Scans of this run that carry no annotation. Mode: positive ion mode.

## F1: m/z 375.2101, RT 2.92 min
163.072, 51; 164.069, 4; 165.084, 13; 177.087, 27; 195.098, 19; 206.079, 5; 207.098, 26; 208.107, 5; 235.102, 5; 238.098, 6; 239.125, 17; 240.122, 4; 253.133, 5; 267.130, 100; 268.132, 7; 271.148, 15; 279.129, 3; 282.131, 15; 283.154, 23; 284.155, 4; 285.139, 22; 297.143, 3; 311.152, 14; 313.170, 8; 314.157, 19; 343.181, 55; 344.183, 7; 361.194, 25

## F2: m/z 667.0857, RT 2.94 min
274.082, 11; 300.872, 16; 326.024, 10; 353.150, 9; 397.188, 12; 410.034, 14; 414.989, 12; 422.999, 9; 432.417, 18; 455.982, 15; 459.309, 18; 477.170, 7; 517.080, 10; 535.094, 8; 539.990, 4; 622.031, 100; 623.020, 12; 623.908, 12

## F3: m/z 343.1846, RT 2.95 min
151.070, 11; 163.073, 59; 165.090, 23; 177.087, 48; 192.096, 6; 195.099, 23; 196.102, 9; 207.099, 42; 208.094, 17; 235.104, 24; 236.122, 7; 237.115, 6; 237.175, 6; 238.100, 10; 239.121, 29; 259.940, 6; 260.904, 8; 267.049, 6; 267.130, 100; 268.131, 19; 271.151, 6; 279.133, 8; 282.131, 16; 283.149, 12; 285.135, 6; 286.144, 12; 311.159, 8; 314.157, 12

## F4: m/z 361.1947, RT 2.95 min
96.087, 21; 163.028, 20; 163.067, 73; 195.102, 28; 207.102, 53; 223.107, 19; 225.123, 18; 239.126, 16; 249.141, 27; 255.139, 19; 267.130, 100; 285.143, 47; 286.866, 4; 299.158, 20; 299.182, 20

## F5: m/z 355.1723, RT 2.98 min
165.084, 29; 202.105, 9; 204.928, 10; 217.081, 15; 219.176, 15; 226.108, 12; 246.925, 5; 250.162, 22; 261.107, 15; 277.854, 15; 291.111, 3; 293.094, 3; 293.132, 69; 294.116, 3; 294.151, 11; 307.163, 10; 319.051, 19; 325.156, 13; 326.158, 15; 337.127, 8; 352.822, 11; 353.159, 13; 355.173, 100

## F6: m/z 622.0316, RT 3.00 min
209.120, 4; 228.909, 4; 229.918, 5; 243.934, 3; 244.926, 4; 257.997, 3; 267.938, 4; 269.935, 5; 288.930, 3; 293.139, 5; 329.952, 6; 331.043, 3; 334.929, 6; 347.130, 4; 392.022, 4; 395.970, 4; 412.978, 4; 414.968, 5; 430.903, 4; 475.989, 9; 477.990, 16; 496.852, 4; 525.068, 4; 540.001, 10; 541.007, 3; 547.928, 3; 619.969, 3; 622.027, 100

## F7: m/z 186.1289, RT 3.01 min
99.083, 29; 127.092, 26; 145.101, 33; 146.138, 4; 148.986, 23; 163.114, 100; 164.118, 21; 165.084, 6; 165.114, 19; 168.101, 5

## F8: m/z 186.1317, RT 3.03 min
89.043, 43; 127.093, 56; 130.085, 43; 145.102, 75; 152.103, 66; 163.112, 89; 163.960, 33; 181.130, 50; 186.133, 100

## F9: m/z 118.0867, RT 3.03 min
108.013, 17; 118.085, 100

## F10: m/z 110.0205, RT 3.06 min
77.998, 8; 81.945, 44; 90.009, 44; 98.856, 19; 110.019, 100

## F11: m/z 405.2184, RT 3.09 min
163.072, 28; 165.086, 57; 177.084, 19; 195.095, 18; 206.076, 11; 227.913, 10; 235.101, 19; 238.101, 13; 267.081, 10; 267.131, 100; 268.132, 16; 275.346, 8; 282.142, 9; 283.149, 27; 283.188, 13; 285.137, 16; 290.958, 18; 305.053, 9; 324.229, 4; 333.128, 11; 342.971, 20; 343.185, 34; 344.171, 8; 356.199, 16; 360.244, 18; 361.191, 34; 373.188, 10; 387.953, 10

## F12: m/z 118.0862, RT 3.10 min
118.085, 100

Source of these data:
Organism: Homo sapiens
Instrument: maXis
Clinical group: healthy, caries free
Dentition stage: Primary
Material: saliva
Method: C18 reverse phase, ESI positive, maXis
Extract: methanol-water (4:1)
Dataset: Children Saliva
Keywords: Saliva Childhood Caries Health
MassIVE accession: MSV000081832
